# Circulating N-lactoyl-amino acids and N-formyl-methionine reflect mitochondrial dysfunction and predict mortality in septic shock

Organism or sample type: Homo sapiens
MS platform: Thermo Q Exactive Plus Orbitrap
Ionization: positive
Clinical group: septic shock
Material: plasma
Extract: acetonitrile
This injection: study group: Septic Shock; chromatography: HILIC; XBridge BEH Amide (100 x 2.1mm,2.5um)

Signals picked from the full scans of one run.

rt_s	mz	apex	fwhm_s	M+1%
288	323.000	8.2e4	5	-
288	494.079	7.8e4	5	-
288	141.041	7.2e4	11	-
288	205.086	6.0e4	12	-
288	109.065	5.6e4	6	-
288	89.071	5.4e4	16	-
288	279.159	5.1e4	13	-
289	509.177	9.5e5	6	23
289	246.108	5.1e5	5	-
289	372.066	5.1e5	5	-
289	219.098	5.0e5	6	-
289	407.076	3.5e5	7	-
289	390.105	3.2e5	6	-
289	408.073	2.8e5	6	-
289	276.181	2.6e5	5	-
289	512.156	2.2e5	5	-
289	349.073	2.2e5	6	-
289	221.076	1.3e5	6	-
289	459.358	1.1e5	7	-
289	90.091	9.0e4	18	-
289	98.071	8.0e4	15	-
289	435.252	7.8e4	5	-
289	360.112	7.7e4	8	-
289	101.071	7.4e4	11	-
289	194.102	7.1e4	8	-
289	223.966	6.5e4	8	-
289	281.030	6.0e4	6	-
290	122.081	1.1e6	11	5
290	387.150	9.9e5	6	20
290	328.103	5.9e5	6	17
290	374.254	2.9e5	6	17
290	196.108	1.5e5	7	-
290	337.109	1.3e5	6	-
290	203.043	7.8e4	7	-
290	213.085	7.1e4	5	-
290	198.021	6.0e4	8	-
292	169.058	8.6e5	6	-
292	386.156	7.2e5	6	-
292	129.066	6.9e5	7	-
292	244.079	6.3e5	13	10
292	147.076	4.8e5	6	-
292	136.043	3.6e5	8	-
292	475.192	2.4e5	5	-
292	212.089	2.2e5	8	-
292	201.984	2.0e5	7	-
292	497.081	2.0e5	7	-
292	175.071	1.5e5	7	-
292	307.096	1.4e5	5	-
292	187.108	1.1e5	9	-
292	373.160	1.0e5	6	-
292	245.150	1.0e5	11	-
292	935.318	9.5e4	7	50
292	110.060	9.5e4	8	-
292	637.297	7.4e4	5	-
292	337.143	7.3e4	9	-
292	628.128	7.2e4	7	-
292	170.079	7.1e4	9	-
292	224.095	5.7e4	8	-
292	134.081	5.5e4	6	-
292	279.134	5.3e4	7	-
292	96.081	4.9e4	6	-
292	217.118	4.9e4	6	-
293	190.107	6.7e5	6	-
293	74.024	4.8e5	6	-
293	315.105	4.7e5	5	-
293	218.150	3.5e5	5	-
293	315.127	3.1e5	6	-
293	172.097	2.9e5	5	-
293	115.061	2.6e5	9	-
293	98.035	2.6e5	11	-
293	485.162	2.5e5	6	-
293	155.082	1.8e5	5	-
293	162.050	1.7e5	9	-
293	159.113	1.5e5	12	-
293	453.117	1.3e5	5	-
293	73.078	1.3e5	5	-
293	208.064	1.2e5	5	-
293	260.054	9.5e4	8	-
293	283.082	8.5e4	5	-
293	222.097	7.8e4	11	-
293	234.027	6.7e4	6	-
293	191.139	6.2e4	8	-
293	163.060	5.7e4	12	-
293	453.082	5.2e4	6	-
294	398.033	9.8e5	7	-
294	196.072	9.4e5	6	-
294	523.048	9.3e5	6	13
294	228.098	9.3e5	5	-
294	130.050	9.2e5	6	-
294	171.076	7.8e5	6	-
294	773.077	6.0e5	5	18
294	104.082	5.9e5	7	-
294	493.130	4.0e5	5	-
294	273.018	3.8e5	7	-
294	545.030	2.6e5	6	-
294	795.059	2.4e5	5	-
294	258.170	2.4e5	5	-
294	188.128	2.3e5	6	-
294	618.145	1.7e5	5	-
294	402.212	1.6e5	6	-
294	648.063	1.4e5	5	-
294	400.029	1.4e5	5	-
294	121.040	1.3e5	5	-
294	501.066	1.2e5	6	-
294	120.102	1.0e5	6	-
294	127.019	9.6e4	7	-
294	218.054	8.7e4	5	-
294	140.071	8.0e4	6	-
294	192.102	6.5e4	5	-
294	533.111	5.8e4	5	-
294	170.092	5.0e4	8	-
294	145.061	4.5e4	6	-
295	251.037	8.4e5	6	-
295	74.096	5.3e5	12	-
295	85.028	4.4e5	5	-
295	108.011	4.0e5	6	-
295	167.049	3.7e5	6	-
295	127.021	2.7e5	6	-
295	372.238	2.5e5	6	-
295	266.158	2.5e5	5	-
295	145.134	2.3e5	6	-
295	143.049	1.9e5	6	-
295	150.000	1.3e5	14	-
295	99.067	1.2e5	23	-
296	423.126	5.5e5	6	-
296	418.171	5.4e5	6	-
296	316.136	5.1e5	8	-
296	420.015	5.0e5	8	-
296	294.154	3.4e5	7	-
296	279.084	3.1e5	7	-
296	518.202	2.5e5	7	-
296	441.997	2.5e5	9	-
296	247.094	2.2e5	4	-
296	381.105	2.2e5	7	-
296	295.000	1.9e5	12	-
296	163.978	1.7e5	8	-
296	567.011	1.6e5	6	-
296	475.064	1.6e5	5	-
296	300.175	1.4e5	15	-
296	197.053	1.3e5	4	-
296	198.073	1.3e5	6	-
296	95.024	1.3e5	5	-
296	463.979	1.2e5	8	-
296	397.080	1.2e5	7	-
296	194.048	1.1e5	7	-
296	588.993	1.1e5	4	-
296	328.067	8.4e4	6	-
296	175.116	7.7e4	6	-
296	839.020	6.8e4	7	-
296	528.184	5.5e4	6	-
298	322.157	2.3e5	7	-
298	185.960	2.3e5	7	-
298	316.982	2.1e5	8	-
298	265.151	1.9e5	6	-
298	350.049	1.4e5	8	-
298	180.102	1.1e5	6	-
298	529.293	9.5e4	5	-
298	157.975	8.2e4	14	-
298	93.021	5.5e4	12	-
298	327.046	5.2e4	8	-
299	196.023	8.0e5	15	-
299	167.031	5.7e5	7	-
299	220.004	4.4e5	6	-
299	102.091	4.3e5	13	-
299	104.992	3.7e5	8	-
299	199.001	3.5e5	24	-
299	242.079	3.2e5	5	-
299	100.112	3.0e5	8	-
299	208.140	2.2e5	5	-
299	172.072	8.3e4	18	-
299	199.180	7.5e4	13	-
300	174.112	1.1e6	11	-
300	146.081	7.3e5	7	-
300	443.166	1.4e5	7	-
300	370.222	1.0e5	6	-
301	251.136	7.8e5	7	-
301	246.094	7.2e5	6	-
301	230.152	5.7e5	5	-
301	116.111	5.7e5	12	-
301	525.176	5.2e5	5	-
301	195.074	4.2e5	7	-
301	359.124	3.4e5	12	-
301	95.060	3.3e5	6	-
301	623.213	3.3e5	5	-
301	197.090	3.2e5	6	-
301	252.115	2.9e5	3	-
301	196.094	2.6e5	3	-
301	249.037	1.3e5	9	-
302	84.081	1.1e6	9	-
302	175.108	8.4e5	8	-
302	231.134	6.6e5	6	-
302	552.113	5.8e5	5	-
302	265.105	4.5e5	5	-
302	503.114	4.1e5	8	-
302	433.236	3.1e5	7	-
302	267.120	2.8e5	6	-
302	430.161	2.0e5	13	-
302	347.095	1.4e5	9	-
303	530.131	1.2e6	9	26
303	203.042	8.5e5	8	-
